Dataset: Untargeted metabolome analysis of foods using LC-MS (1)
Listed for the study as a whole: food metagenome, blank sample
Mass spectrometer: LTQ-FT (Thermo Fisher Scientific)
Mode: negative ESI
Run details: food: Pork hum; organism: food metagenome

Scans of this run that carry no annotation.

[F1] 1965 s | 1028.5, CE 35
weak (below 10%): m/z 872.3 940.6 986.4 997.5 998.5
medium (10-50%): m/z 828.4 966.5 1006.0 1010.6
strong (above 50% of base peak): m/z 984.5

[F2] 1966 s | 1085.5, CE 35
weak (below 10%): m/z 966.6 997.6 1010.3 1011.5 1024.6 1070.0
medium (10-50%): m/z 1023.5 1067.5
strong (above 50% of base peak): m/z 1041.6

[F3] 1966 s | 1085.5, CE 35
weak (below 10%): m/z 980.4 997.5 998.6 1011.5
medium (10-50%): m/z 1023.5 1024.5 1067.5 1068.6
strong (above 50% of base peak): m/z 1041.6 1042.5

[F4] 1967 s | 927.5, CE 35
weak (below 10%): m/z 727.5 796.5 841.5 885.5 897.5 908.8
medium (10-50%): m/z 771.4 865.4 909.5
strong (above 50% of base peak): m/z 883.5

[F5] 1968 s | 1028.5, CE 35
weak (below 10%): m/z 872.4 940.6 986.5 998.4 1006.7
medium (10-50%): m/z 828.5 966.5 1005.9 1010.5
strong (above 50% of base peak): m/z 984.5

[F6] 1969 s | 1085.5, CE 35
weak (below 10%): m/z 723.5 966.6 997.6 1010.5 1011.6 1055.4 1070.2
medium (10-50%): m/z 1023.5 1067.4
strong (above 50% of base peak): m/z 1041.5

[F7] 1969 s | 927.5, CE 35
weak (below 10%): m/z 727.4 796.4 841.5 865.5 885.4
medium (10-50%): m/z 771.4 909.5
strong (above 50% of base peak): m/z 883.5

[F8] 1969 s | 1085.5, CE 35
weak (below 10%): m/z 997.5 998.6 1010.5 1070.9
medium (10-50%): m/z 1023.5 1024.6 1067.5 1068.4
strong (above 50% of base peak): m/z 1041.5 1042.5

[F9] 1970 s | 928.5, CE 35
weak (below 10%): m/z 865.5 866.5
medium (10-50%): m/z 727.3 771.4 897.6 906.5 909.4 910.6
strong (above 50% of base peak): m/z 883.5 884.5

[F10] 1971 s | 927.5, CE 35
weak (below 10%): m/z 478.3 727.4 771.4 796.6 841.6 885.5
medium (10-50%): m/z 865.4 909.4
strong (above 50% of base peak): m/z 883.5

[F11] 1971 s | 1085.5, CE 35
weak (below 10%): m/z 966.5 979.5 997.6 1010.5 1011.6 1061.3 1070.1
medium (10-50%): m/z 1023.5 1067.4
strong (above 50% of base peak): m/z 1041.5

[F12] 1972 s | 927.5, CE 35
weak (below 10%): m/z 796.4
medium (10-50%): m/z 727.4 771.4 865.5 884.5 897.6 906.6 909.5 910.6
strong (above 50% of base peak): m/z 883.5

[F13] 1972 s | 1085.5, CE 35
weak (below 10%): m/z 997.5 998.5 1011.6 1070.9
medium (10-50%): m/z 1023.5 1024.6 1067.5 1068.5
strong (above 50% of base peak): m/z 1041.5 1042.5

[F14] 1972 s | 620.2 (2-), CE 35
weak (below 10%): m/z 473.5 482.5 489.3 538.1 555.8 947.4
medium (10-50%): m/z 547.0 612.0
strong (above 50% of base peak): m/z 602.5 611.3

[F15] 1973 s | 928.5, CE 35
medium (10-50%): m/z 771.5 866.5 888.8 897.7 906.5 909.5 911.3
strong (above 50% of base peak): m/z 883.4 884.5 910.5

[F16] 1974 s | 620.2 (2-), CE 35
weak (below 10%): m/z 473.3 482.3 489.5 538.2 546.8 547.4 556.0 947.4
strong (above 50% of base peak): m/z 602.5 611.4

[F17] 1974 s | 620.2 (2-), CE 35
weak (below 10%): m/z 473.3 482.4 489.4 547.0 555.9 603.3 612.3 947.5
medium (10-50%): m/z 602.5
strong (above 50% of base peak): m/z 611.5

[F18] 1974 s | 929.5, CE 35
medium (10-50%): m/z 769.7 885.4 888.9 898.5 907.5 911.6
strong (above 50% of base peak): m/z 884.5 897.9 906.8 910.7

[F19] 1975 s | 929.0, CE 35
weak (below 10%): m/z 797.5
medium (10-50%): m/z 769.6 885.6 888.9 898.7 911.6
strong (above 50% of base peak): m/z 884.4 897.8 906.8 910.7

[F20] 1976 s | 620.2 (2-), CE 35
weak (below 10%): m/z 473.4 482.4 489.5 538.2 546.8 547.4 555.8 947.4
medium (10-50%): m/z 602.5
strong (above 50% of base peak): m/z 611.4

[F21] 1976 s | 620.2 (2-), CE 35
weak (below 10%): m/z 473.4 482.3 489.5 538.4 547.0 556.0 947.4
medium (10-50%): m/z 602.4 603.1
strong (above 50% of base peak): m/z 611.5

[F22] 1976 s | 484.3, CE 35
weak (below 10%): m/z 466.2
strong (above 50% of base peak): m/z 440.3

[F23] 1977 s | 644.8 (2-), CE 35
weak (below 10%): m/z 570.6 896.5
medium (10-50%): m/z 507.2 572.0 615.1 626.8 627.4 635.9
strong (above 50% of base peak): m/z 579.4 580.0

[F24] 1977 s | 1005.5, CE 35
weak (below 10%): m/z 602.5 869.5 881.3 899.4 931.5 943.6
medium (10-50%): m/z 917.4 975.5 987.5
strong (above 50% of base peak): m/z 961.6

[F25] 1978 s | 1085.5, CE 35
weak (below 10%): m/z 967.5 998.6 999.6 1025.5 1056.6 1069.5
medium (10-50%): m/z 1024.6 1043.5 1068.5
strong (above 50% of base peak): m/z 1042.5

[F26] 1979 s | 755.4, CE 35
medium (10-50%): m/z 439.4 519.4 536.4 584.5 623.4 738.4
strong (above 50% of base peak): m/z 610.3 707.4 725.5 737.3

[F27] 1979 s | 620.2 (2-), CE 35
weak (below 10%): m/z 482.5 489.4 538.4 547.0 555.9 603.5 612.4 947.3
medium (10-50%): m/z 602.5
strong (above 50% of base peak): m/z 611.4

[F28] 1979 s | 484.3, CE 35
weak (below 10%): m/z 466.3
strong (above 50% of base peak): m/z 440.4

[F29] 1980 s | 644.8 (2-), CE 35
weak (below 10%): m/z 507.4 523.0 614.1 615.2 627.9
medium (10-50%): m/z 572.1 580.4 636.0
strong (above 50% of base peak): m/z 579.5 627.1

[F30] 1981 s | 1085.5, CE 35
weak (below 10%): m/z 967.4 998.5 999.5 1012.5 1025.6
medium (10-50%): m/z 1024.5 1043.5 1068.5 1069.5
strong (above 50% of base peak): m/z 1042.5

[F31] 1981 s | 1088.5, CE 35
weak (below 10%): m/z 999.5 1000.5 1013.6 1026.5 1042.4
medium (10-50%): m/z 1025.6 1069.5 1070.5
strong (above 50% of base peak): m/z 1043.5 1044.5

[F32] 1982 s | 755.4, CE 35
medium (10-50%): m/z 536.3 584.5 592.4 640.4 725.5 733.3 738.5
strong (above 50% of base peak): m/z 610.5 707.5 737.4

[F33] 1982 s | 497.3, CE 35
weak (below 10%): m/z 228.3
medium (10-50%): m/z 364.3 479.3
strong (above 50% of base peak): m/z 382.3

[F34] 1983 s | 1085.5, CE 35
weak (below 10%): m/z 967.5 998.5 1025.5 1056.5 1069.5
medium (10-50%): m/z 1024.6 1041.8 1043.5 1068.5
strong (above 50% of base peak): m/z 1042.5

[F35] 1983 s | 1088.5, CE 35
weak (below 10%): m/z 999.5 1000.5 1012.4 1026.5 1070.5
medium (10-50%): m/z 1025.5 1042.8 1044.5 1069.5
strong (above 50% of base peak): m/z 1043.5

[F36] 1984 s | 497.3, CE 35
weak (below 10%): m/z 228.3 364.4 453.3
medium (10-50%): m/z 479.2
strong (above 50% of base peak): m/z 382.3

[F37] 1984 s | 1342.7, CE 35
weak (below 10%): m/z 1179.6 1236.5 1324.8
medium (10-50%): m/z 1224.7 1241.6 1254.7 1268.6 1280.6 1312.6
strong (above 50% of base peak): m/z 1298.7

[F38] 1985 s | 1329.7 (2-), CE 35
medium (10-50%): m/z 1215.8 1237.6 1271.7 1284.6 1285.8 1293.4 1409.7 1977.4
strong (above 50% of base peak): m/z 1290.4 1311.7

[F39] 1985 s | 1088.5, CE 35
weak (below 10%): m/z 968.5 999.6 1013.6 1026.5 1070.5
medium (10-50%): m/z 1025.5 1042.8 1044.5 1069.5
strong (above 50% of base peak): m/z 1043.5

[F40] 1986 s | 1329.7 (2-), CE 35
weak (below 10%): m/z 1146.2 1248.1 1272.2 1293.2 1299.9 1311.9 1315.4 1666.8
medium (10-50%): m/z 1312.8
strong (above 50% of base peak): m/z 1996.9

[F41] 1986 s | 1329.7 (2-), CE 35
medium (10-50%): m/z 1026.0 1161.5 1234.1 1285.7 1299.6 1305.2 1956.4 1974.7 1996.8
strong (above 50% of base peak): m/z 1311.3

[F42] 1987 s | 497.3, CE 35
weak (below 10%): m/z 228.2 293.0 364.3 453.4
medium (10-50%): m/z 479.3
strong (above 50% of base peak): m/z 382.4

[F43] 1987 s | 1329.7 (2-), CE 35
weak (below 10%): m/z 942.7 1199.7 1303.4
medium (10-50%): m/z 1285.6 1293.6 1307.7 1312.1 1315.2 1997.5
strong (above 50% of base peak): m/z 1311.5

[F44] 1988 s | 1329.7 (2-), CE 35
weak (below 10%): m/z 944.4
medium (10-50%): m/z 1224.3 1300.8 1308.3 1309.1 1309.7 1312.0 1313.6 1976.8
strong (above 50% of base peak): m/z 1957.6

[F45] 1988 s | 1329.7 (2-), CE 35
medium (10-50%): m/z 1062.7 1087.4 1197.7 1299.9 1307.5 1308.8 1931.1
strong (above 50% of base peak): m/z 1177.0 1310.6 1311.5

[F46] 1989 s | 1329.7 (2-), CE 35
weak (below 10%): m/z 1276.7 1277.9 1280.3 1308.7 1310.7 1312.1
medium (10-50%): m/z 1300.2 1312.7
strong (above 50% of base peak): m/z 1976.3 1997.3

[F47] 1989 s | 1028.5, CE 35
weak (below 10%): m/z 757.4 872.5 940.6 942.5 998.5 1011.5
medium (10-50%): m/z 828.4 966.5 1010.4
strong (above 50% of base peak): m/z 984.5

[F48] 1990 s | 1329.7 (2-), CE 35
medium (10-50%): m/z 598.5 1199.6 1207.5 1231.6 1238.5 1285.5 1289.8 1312.7 1975.1
strong (above 50% of base peak): m/z 1311.9

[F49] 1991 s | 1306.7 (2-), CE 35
medium (10-50%): m/z 624.4 1079.6 1228.7 1277.4 1289.4 1515.8 1874.0 1972.0
strong (above 50% of base peak): m/z 1285.9 1971.0

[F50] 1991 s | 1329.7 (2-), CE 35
medium (10-50%): m/z 1263.8 1812.1
strong (above 50% of base peak): m/z 450.7 1005.4 1259.5 1294.6 1306.0 1312.2 1312.9 1969.8

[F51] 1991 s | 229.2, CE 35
weak (below 10%): m/z 211.2
strong (above 50% of base peak): m/z 130.0 185.1

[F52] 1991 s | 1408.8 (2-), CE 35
medium (10-50%): m/z 1173.3 1321.4 1338.6 1360.7 1376.5 1377.9 1381.9 1388.0
strong (above 50% of base peak): m/z 1386.7 1391.0

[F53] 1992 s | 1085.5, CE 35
weak (below 10%): m/z 723.6 966.5 1010.5 1011.6 1055.5
medium (10-50%): m/z 997.5 1023.5 1067.5
strong (above 50% of base peak): m/z 1041.5

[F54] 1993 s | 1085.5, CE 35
weak (below 10%): m/z 723.5 997.5 998.5 1011.5
medium (10-50%): m/z 1023.4 1024.5 1067.5 1068.5
strong (above 50% of base peak): m/z 1041.5 1042.5

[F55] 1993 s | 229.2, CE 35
weak (below 10%): m/z 115.1
strong (above 50% of base peak): m/z 130.0 185.1

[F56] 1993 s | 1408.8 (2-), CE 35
weak (below 10%): m/z 1204.0 1378.3 1385.5 1386.8 1391.5 1943.3
medium (10-50%): m/z 1390.5
strong (above 50% of base peak): m/z 1918.9

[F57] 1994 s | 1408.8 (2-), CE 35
medium (10-50%): m/z 1188.3 1359.4 1361.6 1365.9 1369.0 1383.3 1392.9
strong (above 50% of base peak): m/z 1387.3 1391.4 1392.2

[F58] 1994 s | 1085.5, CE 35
weak (below 10%): m/z 723.4 966.6 979.4 997.6 1010.5 1055.5 1068.4
medium (10-50%): m/z 1023.5 1067.5
strong (above 50% of base peak): m/z 1041.5

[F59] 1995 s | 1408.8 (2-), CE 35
medium (10-50%): m/z 1117.6 1239.6 1364.9 1379.1 1391.9 1954.7
strong (above 50% of base peak): m/z 1378.3 1387.3 1390.6 1973.8

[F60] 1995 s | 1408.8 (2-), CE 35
medium (10-50%): m/z 843.5 1300.8 1369.7 1378.8 1389.1 1621.0 1984.0
strong (above 50% of base peak): m/z 1378.0 1387.8 1391.8
